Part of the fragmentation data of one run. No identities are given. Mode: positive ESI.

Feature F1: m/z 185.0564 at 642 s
56.964 = 92, 58.958 = 126, 84.958 = 304, 88.952 = 246, 88.965 = 172, 110.097 = 123, 120.953 = 315, 121.006 = 412, 122.968 = 107, 135.020 = 107, 136.985 = 999, 137.036 = 80, 146.915 = 193, 147.946 = 190, 148.958 = 46, 152.922 = 111, 152.980 = 328, 166.995 = 288, 167.053 = 77

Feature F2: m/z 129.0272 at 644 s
56.942 = 238, 68.981 = 201, 79.012 = 147, 84.961 = 210, 85.024 = 252, 97.004 = 999, 100.932 = 80, 101.005 = 107, 110.952 = 60, 116.931 = 60

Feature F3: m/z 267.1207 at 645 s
69.067 = 191, 84.957 = 444, 88.948 = 151, 88.976 = 236, 98.984 = 234, 100.978 = 51, 132.998 = 212, 160.922 = 213, 162.993 = 328, 174.872 = 334, 176.963 = 197, 188.922 = 233, 188.970 = 87, 190.891 = 93, 190.946 = 297, 192.939 = 201, 199.910 = 100, 202.867 = 526, 202.895 = 64, 202.929 = 337, 203.137 = 69, 216.938 = 999, 216.966 = 358, 217.939 = 160, 230.949 = 392, 235.065 = 310, 235.099 = 66, 248.945 = 52, 251.054 = 195, 254.310 = 53, 267.123 = 578

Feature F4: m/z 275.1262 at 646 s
55.961 = 103, 98.983 = 144, 135.078 = 225, 140.923 = 77, 171.950 = 45, 192.940 = 174, 192.996 = 427, 193.942 = 99, 197.028 = 512, 197.086 = 270, 197.105 = 150, 206.927 = 282, 210.922 = 550, 210.953 = 372, 211.023 = 81, 211.065 = 250, 211.091 = 64, 213.019 = 287, 214.920 = 999, 221.944 = 201, 224.912 = 130, 224.937 = 181, 228.933 = 391, 228.966 = 40, 228.998 = 135, 230.889 = 47, 230.953 = 47, 234.873 = 97, 242.923 = 234, 243.055 = 255, 256.953 = 169, 264.920 = 117

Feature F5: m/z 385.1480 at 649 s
80.055 = 23, 80.096 = 63, 111.021 = 48, 114.919 = 35, 135.062 = 36, 161.090 = 56, 192.894 = 59, 193.015 = 25, 195.063 = 494, 213.075 = 483, 255.074 = 51, 262.899 = 105, 263.186 = 31, 281.101 = 271, 288.902 = 48, 299.114 = 396, 300.903 = 37, 303.942 = 22, 306.891 = 63, 311.034 = 25, 312.882 = 26, 313.849 = 26, 318.905 = 37, 320.805 = 40, 330.864 = 76, 331.854 = 131, 331.930 = 21, 340.204 = 29, 385.147 = 999

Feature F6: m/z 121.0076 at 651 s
86.951 = 54, 88.953 = 999, 91.031 = 84, 93.013 = 127, 102.970 = 68, 121.007 = 269

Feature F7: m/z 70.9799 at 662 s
61.963 = 65, 70.981 = 999

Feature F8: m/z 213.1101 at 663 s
83.021 = 793, 83.045 = 61, 84.959 = 807, 84.994 = 44, 101.007 = 621, 101.030 = 102, 115.145 = 62, 121.098 = 165, 134.939 = 763, 138.919 = 985, 148.964 = 333, 149.892 = 976, 162.938 = 233, 163.017 = 351, 169.044 = 229, 171.023 = 420, 171.048 = 98, 173.127 = 65, 187.948 = 337, 194.909 = 263, 194.995 = 218, 213.108 = 999

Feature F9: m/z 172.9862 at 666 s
106.955 = 158, 111.113 = 85, 123.970 = 11, 140.956 = 142, 141.000 = 28, 154.975 = 271, 155.003 = 168, 156.941 = 239, 156.986 = 120, 157.023 = 12, 172.986 = 999

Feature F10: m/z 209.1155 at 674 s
84.959 = 999, 88.912 = 531, 98.977 = 410, 103.014 = 536, 112.990 = 508, 124.075 = 119, 125.094 = 395, 128.965 = 242, 144.936 = 63, 145.014 = 128, 146.952 = 389, 146.986 = 317, 149.091 = 548, 150.088 = 309, 151.936 = 408, 151.949 = 283, 160.926 = 140, 162.979 = 184, 164.932 = 286, 164.945 = 52, 166.075 = 61, 172.812 = 75, 172.954 = 127, 176.962 = 214, 176.994 = 495, 177.029 = 501, 177.963 = 177, 188.908 = 258, 188.976 = 223, 190.944 = 204, 191.942 = 152, 192.129 = 63, 206.916 = 76, 207.069 = 223

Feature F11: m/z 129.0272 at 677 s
56.941 = 104, 68.981 = 49, 68.996 = 56, 69.069 = 71, 79.012 = 73, 83.007 = 77, 85.024 = 56, 95.007 = 124, 97.004 = 999, 100.932 = 65, 109.021 = 57

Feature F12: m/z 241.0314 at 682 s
57.033 = 347, 64.977 = 193, 84.960 = 234, 117.929 = 76, 121.062 = 310, 130.946 = 196, 130.958 = 55, 146.961 = 304, 146.988 = 673, 160.915 = 482, 160.941 = 56, 161.002 = 313, 162.975 = 470, 163.034 = 339, 164.941 = 675, 172.953 = 288, 172.990 = 61, 176.925 = 196, 176.999 = 253, 189.929 = 949, 190.944 = 999, 190.961 = 452, 190.989 = 787, 195.063 = 541, 199.073 = 239, 205.062 = 532, 205.980 = 379, 206.089 = 287, 208.948 = 424, 212.968 = 409, 222.908 = 121, 222.984 = 494, 232.934 = 436, 232.955 = 119

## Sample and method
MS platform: 6545 Q-TOF LC/MS
Run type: blank
Data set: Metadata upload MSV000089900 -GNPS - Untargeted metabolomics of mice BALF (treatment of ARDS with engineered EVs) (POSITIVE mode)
